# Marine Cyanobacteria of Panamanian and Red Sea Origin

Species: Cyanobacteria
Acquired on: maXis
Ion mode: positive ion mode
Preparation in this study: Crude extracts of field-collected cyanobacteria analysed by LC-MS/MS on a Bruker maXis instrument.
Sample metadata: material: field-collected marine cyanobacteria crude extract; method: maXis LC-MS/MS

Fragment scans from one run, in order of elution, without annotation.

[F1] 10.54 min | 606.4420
peak(606.435, 1.000); peak(604.430, 0.060); peak(494.309, 0.057); peak(434.293, 0.136); peak(336.181, 0.120); peak(322.167, 0.126);
peak(294.172, 0.050); peak(277.166, 0.083); peak(276.158, 0.243); peak(266.139, 0.082); peak(258.151, 0.093); peak(248.127, 0.065);
peak(235.135, 0.103); peak(218.126, 0.058); peak(217.124, 0.155); peak(202.124, 0.072); peak(190.124, 0.069); peak(189.127, 0.063)

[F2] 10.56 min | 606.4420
peak(606.436, 1.000); peak(434.288, 0.155); peak(364.175, 0.072); peak(336.182, 0.116); peak(322.165, 0.179); peak(304.153, 0.094);
peak(294.168, 0.099); peak(277.165, 0.082); peak(276.159, 0.319); peak(258.149, 0.231); peak(248.129, 0.048); peak(236.141, 0.053);
peak(235.134, 0.158); peak(234.151, 0.048); peak(217.122, 0.245); peak(216.141, 0.053); peak(190.122, 0.101); peak(189.124, 0.073)

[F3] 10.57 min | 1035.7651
peak(1031.635, 0.049); peak(580.389, 0.049); peak(579.384, 0.079); peak(578.371, 0.072); peak(577.373, 0.176); peak(576.444, 0.049);
peak(576.412, 0.069); peak(575.422, 0.067); peak(574.425, 0.327); peak(573.415, 0.948); peak(572.392, 1.000); peak(487.353, 0.056);
peak(486.348, 0.104); peak(485.095, 0.046); peak(461.298, 0.046); peak(460.268, 0.041); peak(266.137, 0.062); peak(253.200, 0.052)

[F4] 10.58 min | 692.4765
peak(692.471, 1.000); peak(633.449, 0.052); peak(632.448, 0.130); peak(580.342, 0.054); peak(520.328, 0.143); peak(498.337, 0.053);
peak(486.357, 0.053); peak(476.341, 0.044); peak(450.285, 0.066); peak(408.201, 0.053); peak(368.277, 0.086); peak(338.157, 0.047);
peak(325.091, 0.057); peak(307.079, 0.063); peak(302.161, 0.047); peak(284.151, 0.070); peak(238.144, 0.044); peak(211.061, 0.060)

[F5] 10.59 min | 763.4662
peak(763.458, 1.000); peak(761.578, 0.133); peak(761.496, 0.216); peak(760.498, 0.352); peak(759.568, 0.102); peak(705.458, 0.124);
peak(704.434, 0.105); peak(643.414, 0.097); peak(486.355, 0.188); peak(323.109, 0.190); peak(305.102, 0.148); peak(283.116, 0.241);
peak(265.105, 0.142); peak(259.096, 0.198); peak(241.085, 0.105); peak(219.102, 0.106); peak(195.003, 0.118); peak(184.075, 0.123)

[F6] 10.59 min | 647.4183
peak(647.412, 1.000); peak(645.439, 0.072); peak(644.400, 0.069); peak(587.398, 0.107); peak(549.477, 0.061); peak(538.334, 0.098);
peak(535.291, 0.127); peak(475.258, 0.125); peak(392.284, 0.072); peak(326.154, 0.061); peak(306.142, 0.062); peak(281.137, 0.074);
peak(264.130, 0.067); peak(263.129, 0.125); peak(236.136, 0.060); peak(235.133, 0.255); peak(232.131, 0.062); peak(182.189, 0.081)

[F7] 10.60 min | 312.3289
peak(312.325, 1.000); peak(292.266, 0.037); peak(255.122, 0.032); peak(237.115, 0.044); peak(209.119, 0.124); peak(191.111, 0.035);
peak(165.056, 0.049); peak(149.063, 0.046); peak(142.135, 0.046); peak(118.087, 0.053)

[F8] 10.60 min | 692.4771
peak(692.471, 1.000); peak(633.451, 0.086); peak(632.451, 0.158); peak(611.463, 0.035); peak(581.347, 0.039); peak(580.345, 0.061);
peak(520.324, 0.090); peak(498.337, 0.037); peak(476.335, 0.051); peak(390.262, 0.046); peak(386.212, 0.046); peak(340.211, 0.036);
peak(284.149, 0.104); peak(267.116, 0.032); peak(228.087, 0.083); peak(211.060, 0.044); peak(200.089, 0.055); peak(182.082, 0.033)

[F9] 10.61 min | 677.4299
peak(677.424, 1.000); peak(675.457, 0.045); peak(619.403, 0.047); peak(618.406, 0.065); peak(617.400, 0.134); peak(565.299, 0.088);
peak(561.334, 0.052); peak(506.287, 0.044); peak(505.277, 0.083); peak(449.218, 0.047); peak(339.343, 0.117); peak(338.341, 0.323);
peak(279.082, 0.120); peak(261.076, 0.075); peak(251.094, 0.044); peak(235.097, 0.065); peak(217.085, 0.043); peak(207.101, 0.059)

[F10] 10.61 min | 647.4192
peak(647.412, 1.000); peak(588.395, 0.058); peak(587.390, 0.202); peak(562.378, 0.052); peak(535.280, 0.069); peak(476.272, 0.054);
peak(475.265, 0.112); peak(338.343, 0.096); peak(307.297, 0.056); peak(281.138, 0.141); peak(264.129, 0.062); peak(263.130, 0.264);
peak(245.110, 0.054); peak(235.134, 0.244); peak(217.123, 0.052); peak(199.112, 0.046); peak(189.124, 0.065); peak(175.111, 0.048)

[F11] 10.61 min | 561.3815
peak(561.378, 1.000); peak(559.448, 0.041); peak(559.374, 0.040); peak(558.414, 0.041); peak(519.387, 0.038); peak(451.269, 0.028);
peak(449.254, 0.102); peak(404.275, 0.032); peak(389.235, 0.035); peak(345.165, 0.036); peak(338.348, 0.033); peak(299.146, 0.052);
peak(281.132, 0.043); peak(263.126, 0.042); peak(240.117, 0.057); peak(237.110, 0.132); peak(235.124, 0.034); peak(208.139, 0.039)

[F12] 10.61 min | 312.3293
peak(312.325, 1.000); peak(270.277, 0.033); peak(237.112, 0.032); peak(225.035, 0.036); peak(209.116, 0.060); peak(144.134, 0.044);
peak(109.097, 0.036); peak(102.091, 0.046)

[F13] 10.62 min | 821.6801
peak(821.674, 0.437); peak(819.610, 0.047); peak(818.579, 0.039); peak(817.509, 0.038); peak(761.530, 0.058); peak(758.510, 0.045);
peak(677.420, 0.042); peak(598.449, 0.037); peak(525.295, 0.036); peak(486.359, 0.038); peak(404.171, 0.039); peak(313.266, 0.069);
peak(301.238, 0.035); peak(219.155, 0.035); peak(185.076, 0.145); peak(184.074, 1.000); peak(124.998, 0.073); peak(93.008, 0.037)

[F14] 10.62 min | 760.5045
peak(760.497, 1.000); peak(758.490, 0.297); peak(757.496, 0.226); peak(703.440, 0.103); peak(700.477, 0.147); peak(588.353, 0.113);
peak(362.165, 0.105); peak(323.118, 0.094); peak(316.154, 0.094); peak(293.170, 0.115); peak(287.093, 0.099); peak(283.114, 0.093);
peak(281.100, 0.101); peak(265.105, 0.095); peak(259.097, 0.123); peak(247.091, 0.145); peak(241.091, 0.087); peak(184.074, 0.295)

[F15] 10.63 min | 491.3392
peak(491.334, 1.000); peak(489.526, 0.039); peak(489.399, 0.034); peak(489.340, 0.020); peak(488.366, 0.019); peak(379.210, 0.063);
peak(375.364, 0.028)

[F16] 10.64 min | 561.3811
peak(561.379, 1.000); peak(559.466, 0.092); peak(559.367, 0.136); peak(558.417, 0.105); peak(450.267, 0.100); peak(449.255, 0.058);
peak(339.348, 0.074); peak(334.154, 0.069); peak(332.169, 0.080); peak(281.138, 0.096); peak(265.148, 0.079); peak(249.159, 0.101);
peak(238.115, 0.057); peak(237.111, 0.175); peak(235.131, 0.127); peak(223.206, 0.189); peak(223.093, 0.050); peak(209.119, 0.056)

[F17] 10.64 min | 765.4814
peak(765.479, 1.000); peak(763.461, 0.503); peak(762.505, 0.145); peak(761.499, 0.110); peak(706.451, 0.083); peak(705.449, 0.089);
peak(703.441, 0.130); peak(323.113, 0.087); peak(305.102, 0.079); peak(283.116, 0.251); peak(281.106, 0.089); peak(265.107, 0.238);
peak(263.093, 0.081); peak(245.084, 0.089); peak(237.114, 0.105); peak(219.101, 0.090); peak(195.003, 0.096); peak(183.195, 0.084)

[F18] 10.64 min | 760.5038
peak(760.497, 1.000); peak(758.489, 0.194); peak(757.502, 0.154); peak(703.443, 0.074); peak(700.479, 0.110); peak(588.352, 0.070);
peak(577.555, 0.075); peak(363.159, 0.103); peak(335.220, 0.073); peak(323.114, 0.070); peak(320.148, 0.111); peak(293.173, 0.206);
peak(283.114, 0.068); peak(281.103, 0.124); peak(265.105, 0.121); peak(263.089, 0.084); peak(247.096, 0.076); peak(184.074, 0.177)

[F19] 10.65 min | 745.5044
peak(745.498, 1.000); peak(686.477, 0.112); peak(685.475, 0.253); peak(663.490, 0.114); peak(626.453, 0.045); peak(625.447, 0.073);
peak(573.352, 0.069); peak(551.367, 0.091); peak(529.361, 0.042); peak(513.330, 0.043); peak(491.346, 0.086); peak(379.222, 0.111);
peak(361.282, 0.041); peak(295.164, 0.086); peak(277.154, 0.051); peak(249.159, 0.055); peak(195.002, 0.080); peak(184.075, 0.077)

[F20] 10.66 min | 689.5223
peak(689.514, 1.000); peak(687.483, 0.145); peak(686.465, 0.118); peak(661.474, 0.188); peak(633.448, 0.080); peak(632.451, 0.155);
peak(618.419, 0.057); peak(610.456, 0.120); peak(591.580, 0.090); peak(580.346, 0.188); peak(520.320, 0.100); peak(450.275, 0.090);
peak(414.270, 0.057); peak(284.145, 0.081); peak(259.141, 0.074); peak(257.113, 0.056); peak(228.092, 0.088); peak(124.937, 0.057)

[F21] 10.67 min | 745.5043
peak(745.496, 1.000); peak(686.474, 0.133); peak(685.473, 0.287); peak(664.495, 0.059); peak(663.489, 0.103); peak(625.452, 0.099);
peak(573.348, 0.101); peak(551.371, 0.095); peak(513.330, 0.053); peak(492.352, 0.089); peak(491.346, 0.188); peak(439.241, 0.101);
peak(379.222, 0.230); peak(295.168, 0.087); peak(278.140, 0.063); peak(249.159, 0.112); peak(195.002, 0.118); peak(184.073, 0.229)

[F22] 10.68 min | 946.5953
peak(946.585, 1.000); peak(944.573, 0.464); peak(887.554, 0.106); peak(886.573, 0.243); peak(885.566, 0.112); peak(828.490, 0.078);
peak(826.544, 0.092); peak(482.252, 0.125); peak(445.200, 0.123); peak(444.199, 0.112); peak(408.187, 0.097); peak(406.210, 0.089);
peak(404.209, 0.271); peak(399.194, 0.081); peak(387.190, 0.076); peak(386.195, 0.118); peak(376.216, 0.087); peak(368.175, 0.109)

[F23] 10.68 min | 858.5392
peak(858.533, 1.000); peak(803.478, 0.093); peak(800.524, 0.101); peak(799.516, 0.147); peak(798.509, 0.180); peak(746.410, 0.102);
peak(439.205, 0.088); peak(434.252, 0.116); peak(418.185, 0.092); peak(389.249, 0.084); peak(378.184, 0.105); peak(372.175, 0.084);
peak(361.179, 0.109); peak(354.170, 0.096); peak(350.193, 0.085); peak(344.188, 0.084); peak(286.175, 0.093); peak(184.073, 0.105)

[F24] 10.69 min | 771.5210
peak(771.513, 0.667); peak(769.476, 0.146); peak(768.652, 0.107); peak(768.577, 0.117); peak(768.484, 0.283); peak(767.549, 0.090);
peak(767.473, 0.104); peak(746.518, 0.090); peak(589.548, 0.249); peak(579.527, 0.114); peak(577.520, 0.108); peak(339.290, 0.093);
peak(277.112, 0.198); peak(227.202, 0.111); peak(198.977, 0.098); peak(195.003, 1.000); peak(184.074, 0.429); peak(154.166, 0.087)

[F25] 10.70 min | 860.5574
peak(860.549, 1.000); peak(858.531, 0.467); peak(801.532, 0.067); peak(800.531, 0.190); peak(799.532, 0.058); peak(798.521, 0.150);
peak(744.457, 0.068); peak(740.484, 0.074); peak(688.390, 0.120); peak(418.185, 0.099); peak(400.175, 0.064); peak(390.193, 0.064);
peak(379.191, 0.060); peak(378.189, 0.073); peak(360.179, 0.119); peak(332.185, 0.124); peak(326.176, 0.058); peak(321.135, 0.148)

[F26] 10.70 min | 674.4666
peak(674.460, 1.000); peak(672.443, 0.546); peak(671.466, 0.448); peak(617.400, 0.461); peak(562.330, 0.265); peak(505.277, 0.287);
peak(339.347, 0.232); peak(338.341, 0.626); peak(297.097, 0.196); peak(280.089, 0.169); peak(279.087, 0.902); peak(261.076, 0.313);
peak(251.091, 0.241); peak(239.094, 0.210); peak(237.076, 0.374); peak(233.080, 0.320); peak(219.063, 0.204); peak(205.083, 0.194)

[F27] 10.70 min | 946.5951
peak(946.584, 1.000); peak(944.567, 0.670); peak(943.565, 0.086); peak(887.563, 0.106); peak(886.565, 0.090); peak(885.567, 0.063);
peak(884.546, 0.100); peak(824.540, 0.069); peak(670.434, 0.060); peak(460.275, 0.067); peak(444.201, 0.078); peak(426.186, 0.103);
peak(405.208, 0.110); peak(404.203, 0.105); peak(386.200, 0.089); peak(370.201, 0.078); peak(358.205, 0.060); peak(340.189, 0.072)

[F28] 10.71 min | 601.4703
peak(601.464, 1.000); peak(599.496, 0.053); peak(598.378, 0.047); peak(598.006, 0.063); peak(474.328, 0.074); peak(434.293, 0.160);
peak(421.254, 0.078); peak(322.164, 0.135); peak(320.184, 0.068); peak(304.146, 0.076); peak(276.156, 0.148); peak(265.248, 0.061);
peak(258.146, 0.071); peak(219.170, 0.051); peak(217.121, 0.050); peak(214.157, 0.056); peak(192.067, 0.045); peak(175.108, 0.041)

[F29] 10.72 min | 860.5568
peak(860.548, 1.000); peak(858.531, 0.277); peak(801.530, 0.056); peak(800.527, 0.132); peak(799.510, 0.059); peak(798.505, 0.038);
peak(740.513, 0.053); peak(738.487, 0.039); peak(628.380, 0.040); peak(418.181, 0.033); peak(378.190, 0.083); peak(373.175, 0.034);
peak(372.183, 0.031); peak(360.181, 0.064); peak(333.181, 0.044); peak(332.185, 0.099); peak(321.131, 0.066); peak(314.174, 0.093)

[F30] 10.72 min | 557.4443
peak(557.438, 1.000); peak(555.481, 0.027); peak(555.366, 0.058); peak(554.431, 0.022); peak(554.376, 0.020); peak(554.326, 0.021);
peak(551.715, 0.038); peak(539.435, 0.023); peak(277.168, 0.029); peak(257.088, 0.032); peak(236.133, 0.030); peak(157.106, 0.021)

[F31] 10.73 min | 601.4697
peak(599.456, 0.204); peak(599.416, 0.134); peak(546.411, 0.217); peak(434.289, 0.285); peak(422.256, 0.107); peak(421.257, 0.373);
peak(322.167, 1.000); peak(304.153, 0.272); peak(276.237, 0.138); peak(276.159, 0.654); peak(252.156, 0.120); peak(243.179, 0.122);
peak(235.133, 0.107); peak(234.151, 0.144); peak(217.120, 0.186); peak(213.127, 0.109); peak(192.062, 0.202); peak(151.114, 0.140)

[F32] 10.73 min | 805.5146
peak(805.503, 1.000); peak(803.683, 0.108); peak(803.554, 0.113); peak(803.488, 0.073); peak(802.533, 0.130); peak(746.488, 0.182);
peak(745.482, 0.189); peak(693.378, 0.147); peak(690.435, 0.084); peak(689.411, 0.096); peak(635.368, 0.095); peak(633.361, 0.240);
peak(501.379, 0.077); peak(447.300, 0.076); peak(272.188, 0.075); peak(186.126, 0.075); peak(184.075, 0.353); peak(179.076, 0.071)

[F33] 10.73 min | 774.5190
peak(774.512, 1.000); peak(772.611, 0.089); peak(772.500, 0.440); peak(771.516, 0.128); peak(717.457, 0.116); peak(714.493, 0.120);
peak(601.346, 0.081); peak(600.347, 0.103); peak(578.521, 0.077); peak(524.357, 0.089); peak(482.310, 0.071); peak(334.165, 0.150);
peak(295.115, 0.110); peak(288.163, 0.116); peak(277.110, 0.185); peak(249.108, 0.095); peak(195.003, 0.110); peak(184.074, 0.247)

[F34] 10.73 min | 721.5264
peak(721.523, 1.000); peak(719.472, 0.469); peak(718.547, 0.091); peak(718.469, 0.045); peak(718.460, 0.069); peak(717.545, 0.106);
peak(717.463, 0.068); peak(685.435, 0.073); peak(659.448, 0.052); peak(608.354, 0.071); peak(607.348, 0.047); peak(605.328, 0.055);
peak(549.493, 0.091); peak(547.313, 0.059); peak(495.252, 0.050); peak(184.073, 0.273); peak(175.132, 0.049); peak(125.007, 0.047)

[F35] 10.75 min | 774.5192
peak(774.512, 1.000); peak(772.496, 0.438); peak(771.513, 0.073); peak(715.493, 0.072); peak(714.488, 0.129); peak(662.386, 0.097);
peak(602.362, 0.067); peak(351.177, 0.063); peak(334.166, 0.111); peak(296.122, 0.059); peak(295.118, 0.140); peak(288.159, 0.111);
peak(277.108, 0.172); peak(260.162, 0.076); peak(259.099, 0.072); peak(231.100, 0.058); peak(194.999, 0.074); peak(184.072, 0.120)

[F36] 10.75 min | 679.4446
peak(679.438, 1.000); peak(677.495, 0.692); peak(677.424, 0.636); peak(619.421, 0.051); peak(617.396, 0.068); peak(505.275, 0.076);
peak(298.106, 0.050); peak(279.087, 0.102); peak(257.101, 0.049); peak(251.092, 0.062); peak(239.091, 0.308); peak(237.078, 0.152);
peak(235.100, 0.050); peak(233.082, 0.133); peak(222.085, 0.051); peak(221.082, 0.168); peak(211.095, 0.056); peak(193.086, 0.207)

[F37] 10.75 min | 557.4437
peak(557.437, 1.000); peak(555.365, 0.100); peak(555.234, 0.023); peak(554.435, 0.022); peak(399.317, 0.027); peak(213.095, 0.025)

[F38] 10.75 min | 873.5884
peak(873.581, 1.000); peak(871.581, 0.134); peak(869.669, 0.063); peak(814.562, 0.251); peak(813.564, 0.253); peak(761.451, 0.094);
peak(754.531, 0.076); peak(701.450, 0.079); peak(680.452, 0.085); peak(594.275, 0.070); peak(593.402, 0.070); peak(593.279, 0.131);
peak(592.393, 0.083); peak(572.399, 0.079); peak(359.226, 0.088); peak(321.170, 0.072); peak(304.153, 0.114); peak(184.072, 0.068)

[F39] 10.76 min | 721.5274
peak(721.520, 1.000); peak(719.585, 0.064); peak(719.468, 0.312); peak(718.548, 0.083); peak(717.550, 0.073); peak(685.431, 0.077);
peak(664.490, 0.071); peak(663.475, 0.062); peak(659.446, 0.077); peak(607.353, 0.073); peak(552.508, 0.064); peak(551.508, 0.089);
peak(547.316, 0.110); peak(432.246, 0.072); peak(313.269, 0.064); peak(249.083, 0.056); peak(184.074, 0.157); peak(147.076, 0.066)

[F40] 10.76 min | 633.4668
peak(633.465, 1.000); peak(631.439, 0.081); peak(630.523, 0.036); peak(614.494, 0.044); peak(577.462, 0.047); peak(522.321, 0.060);
peak(521.311, 0.029); peak(507.316, 0.050); peak(465.326, 0.034); peak(421.217, 0.027); peak(409.172, 0.046); peak(407.158, 0.043);
peak(389.217, 0.031); peak(381.273, 0.030); peak(272.265, 0.027); peak(223.151, 0.029); peak(171.065, 0.038); peak(155.073, 0.054)

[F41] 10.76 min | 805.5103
peak(805.508, 0.735); peak(802.546, 0.202); peak(731.411, 0.270); peak(693.358, 0.441); peak(675.353, 0.256); peak(638.297, 0.204);
peak(637.298, 0.472); peak(633.362, 0.256); peak(581.243, 0.206); peak(527.299, 1.000); peak(472.243, 0.284); peak(471.238, 0.917);
peak(416.177, 0.391); peak(415.173, 0.902); peak(205.119, 0.272); peak(184.073, 0.204); peak(163.112, 0.195); peak(107.047, 0.195)

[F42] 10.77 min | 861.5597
peak(861.553, 0.318); peak(858.532, 0.137); peak(800.531, 0.119); peak(750.426, 0.193); peak(749.426, 0.540); peak(731.414, 0.193);
peak(694.369, 0.239); peak(693.365, 0.525); peak(675.353, 0.167); peak(637.300, 0.218); peak(563.228, 0.184); peak(528.304, 0.302);
peak(527.301, 1.000); peak(472.243, 0.220); peak(471.238, 0.700); peak(416.177, 0.166); peak(415.176, 0.886); peak(163.112, 0.137)

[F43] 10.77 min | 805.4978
peak(805.504, 0.718); peak(749.419, 0.250); peak(731.414, 0.401); peak(694.366, 0.340); peak(693.364, 0.582); peak(675.354, 0.278);
peak(638.304, 0.323); peak(637.301, 0.644); peak(581.236, 0.345); peak(528.300, 0.250); peak(527.300, 0.895); peak(472.242, 0.489);
peak(471.238, 0.832); peak(415.174, 1.000); peak(267.123, 0.233); peak(184.074, 0.217); peak(163.111, 0.500); peak(149.062, 0.330)

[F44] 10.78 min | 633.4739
peak(633.468, 1.000); peak(631.527, 0.041); peak(631.431, 0.025); peak(577.455, 0.042); peak(547.358, 0.021); peak(507.329, 0.027);
peak(409.184, 0.032); peak(399.280, 0.035); peak(363.260, 0.036); peak(360.223, 0.036); peak(329.167, 0.032); peak(317.289, 0.034);
peak(287.141, 0.035); peak(251.139, 0.054); peak(243.114, 0.031); peak(213.076, 0.025); peak(171.062, 0.029)

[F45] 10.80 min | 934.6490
peak(934.635, 0.829); peak(805.485, 0.186); peak(749.423, 0.394); peak(731.413, 0.170); peak(693.364, 0.152); peak(675.353, 0.175);
peak(661.406, 0.165); peak(639.426, 0.203); peak(583.360, 0.205); peak(581.240, 0.210); peak(563.227, 0.253); peak(528.305, 0.210);
peak(527.297, 0.854); peak(472.241, 0.425); peak(471.236, 0.738); peak(416.180, 0.244); peak(415.174, 1.000); peak(219.175, 0.219)

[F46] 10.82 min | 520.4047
peak(520.401, 1.000); peak(517.370, 0.024); peak(408.273, 0.030); peak(296.149, 0.093); peak(278.136, 0.079); peak(254.140, 0.024);
peak(251.145, 0.063); peak(250.144, 0.269); peak(236.124, 0.029); peak(232.132, 0.026); peak(209.116, 0.034); peak(208.135, 0.030);
peak(191.106, 0.138); peak(190.123, 0.054); peak(173.097, 0.041); peak(163.111, 0.033); peak(149.096, 0.089); peak(145.102, 0.035)

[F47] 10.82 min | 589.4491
peak(589.445, 1.000); peak(587.429, 0.051); peak(533.387, 0.111); peak(480.266, 0.046); peak(479.261, 0.240); peak(441.311, 0.049);
peak(419.241, 0.115); peak(367.137, 0.078); peak(307.118, 0.049); peak(294.131, 0.056); peak(213.076, 0.124); peak(211.059, 0.145);
peak(199.095, 0.043); peak(195.063, 0.058); peak(193.050, 0.101); peak(185.078, 0.066); peak(167.071, 0.057); peak(139.075, 0.074)

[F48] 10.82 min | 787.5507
peak(787.543, 1.000); peak(728.531, 0.105); peak(727.522, 0.237); peak(726.538, 0.093); peak(675.414, 0.114); peak(593.420, 0.151);
peak(545.357, 0.086); peak(481.250, 0.105); peak(462.202, 0.095); peak(453.290, 0.076); peak(425.233, 0.093); peak(374.228, 0.072);
peak(351.110, 0.073); peak(348.149, 0.067); peak(323.158, 0.079); peak(306.135, 0.089); peak(219.180, 0.077); peak(184.074, 0.178)

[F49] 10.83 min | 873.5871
peak(873.580, 1.000); peak(871.577, 0.209); peak(870.611, 0.095); peak(815.568, 0.086); peak(814.553, 0.246); peak(813.567, 0.257);
peak(792.578, 0.126); peak(791.577, 0.113); peak(595.280, 0.074); peak(594.282, 0.104); peak(593.271, 0.187); peak(592.260, 0.156);
peak(573.431, 0.073); peak(533.264, 0.143); peak(507.311, 0.151); peak(349.179, 0.100); peak(332.145, 0.119); peak(184.075, 0.094)

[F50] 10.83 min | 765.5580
peak(765.548, 1.000); peak(761.491, 0.101); peak(709.506, 0.120); peak(707.498, 0.171); peak(705.534, 0.329); peak(690.490, 0.143);
peak(577.549, 0.136); peak(430.295, 0.217); peak(421.259, 0.221); peak(352.173, 0.112); peak(333.159, 0.119); peak(288.158, 0.101);
peak(286.133, 0.108); peak(277.156, 0.173); peak(265.100, 0.104); peak(217.086, 0.099); peak(195.001, 0.132); peak(184.077, 0.115)

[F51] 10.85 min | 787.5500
peak(787.543, 1.000); peak(785.534, 0.060); peak(784.563, 0.062); peak(728.526, 0.070); peak(727.518, 0.174); peak(706.540, 0.064);
peak(705.534, 0.111); peak(675.424, 0.116); peak(546.361, 0.096); peak(545.362, 0.059); peak(473.349, 0.068); peak(389.277, 0.076);
peak(306.138, 0.071); peak(295.166, 0.060); peak(186.086, 0.057); peak(185.083, 0.092); peak(184.072, 0.129); peak(122.106, 0.056)

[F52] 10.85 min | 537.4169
peak(537.412, 1.000); peak(535.375, 0.033); peak(534.425, 0.045); peak(501.490, 0.038); peak(455.817, 0.040); peak(454.777, 0.048);
peak(453.785, 0.028); peak(397.287, 0.028); peak(318.789, 0.031); peak(299.308, 0.029); peak(297.147, 0.044); peak(256.165, 0.027);
peak(255.157, 0.103)

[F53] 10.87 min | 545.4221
peak(545.417, 1.000); peak(543.469, 0.041); peak(543.388, 0.038); peak(543.279, 0.051); peak(542.839, 0.041); peak(420.285, 0.060);
peak(419.276, 0.068); peak(334.170, 0.028); peak(333.162, 0.030); peak(294.142, 0.043); peak(293.140, 0.054); peak(171.063, 0.038);
peak(142.060, 0.051); peak(117.074, 0.036)

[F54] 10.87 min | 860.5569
peak(860.548, 1.000); peak(858.531, 0.382); peak(857.582, 0.130); peak(856.581, 0.182); peak(801.537, 0.140); peak(800.529, 0.228);
peak(798.516, 0.132); peak(741.501, 0.139); peak(693.373, 0.166); peak(505.346, 0.184); peak(471.236, 0.133); peak(378.188, 0.140);
peak(360.178, 0.176); peak(340.157, 0.166); peak(333.167, 0.134); peak(332.186, 0.144); peak(321.134, 0.134); peak(303.120, 0.127)

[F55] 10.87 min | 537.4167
peak(537.412, 1.000); peak(535.469, 0.038); peak(535.394, 0.073); peak(535.351, 0.054); peak(534.409, 0.040); peak(453.787, 0.067);
peak(397.294, 0.040); peak(364.854, 0.061); peak(337.815, 0.040); peak(336.807, 0.041); peak(311.292, 0.043); peak(282.270, 0.056);
peak(271.160, 0.038); peak(256.163, 0.049); peak(255.155, 0.082); peak(197.110, 0.061)

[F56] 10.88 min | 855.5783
peak(855.571, 1.000); peak(800.517, 0.105); peak(799.550, 0.193); peak(692.446, 0.108); peak(691.437, 0.199); peak(572.397, 0.129);
peak(516.331, 0.252); peak(508.287, 0.149); peak(433.235, 0.107); peak(421.257, 0.178); peak(418.187, 0.107); peak(415.223, 0.130);
peak(387.221, 0.109); peak(369.221, 0.130); peak(360.185, 0.112); peak(358.169, 0.146); peak(312.162, 0.105); peak(293.166, 0.107)

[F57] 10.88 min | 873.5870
peak(873.578, 1.000); peak(871.570, 0.398); peak(815.565, 0.075); peak(814.553, 0.210); peak(813.562, 0.269); peak(812.535, 0.142);
peak(619.433, 0.078); peak(594.277, 0.130); peak(593.274, 0.239); peak(592.270, 0.110); peak(534.269, 0.114); peak(533.255, 0.163);
peak(372.180, 0.099); peak(359.117, 0.075); peak(349.175, 0.133); peak(344.185, 0.102); peak(335.144, 0.080); peak(326.176, 0.102)

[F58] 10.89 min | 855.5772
peak(855.575, 1.000); peak(853.566, 0.094); peak(800.535, 0.085); peak(692.447, 0.162); peak(691.440, 0.189); peak(516.327, 0.224);
peak(433.234, 0.079); peak(421.257, 0.151); peak(415.221, 0.149); peak(388.243, 0.080); peak(387.232, 0.127); peak(360.176, 0.084);
peak(347.201, 0.087); peak(341.220, 0.099); peak(340.148, 0.099); peak(330.171, 0.079); peak(237.110, 0.097); peak(204.102, 0.078)

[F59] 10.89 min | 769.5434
peak(766.552, 0.519); peak(714.489, 0.802); peak(712.472, 0.517); peak(662.384, 0.493); peak(654.470, 0.421); peak(605.403, 0.665);
peak(602.368, 0.488); peak(430.293, 0.381); peak(421.253, 0.713); peak(334.167, 0.979); peak(332.154, 0.467); peak(317.220, 0.369);
peak(306.171, 0.471); peak(288.155, 0.627); peak(270.148, 0.395); peak(260.167, 0.412); peak(195.003, 1.000); peak(184.074, 0.366)

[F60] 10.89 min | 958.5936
peak(958.585, 1.000); peak(955.613, 0.117); peak(954.523, 0.084); peak(900.599, 0.087); peak(899.579, 0.300); peak(898.567, 0.187);
peak(877.617, 0.084); peak(786.433, 0.071); peak(705.459, 0.086); peak(605.404, 0.302); peak(492.281, 0.106); peak(472.267, 0.074);
peak(434.210, 0.074); peak(417.208, 0.094); peak(416.203, 0.153); peak(399.210, 0.089); peak(370.200, 0.196); peak(352.192, 0.088)
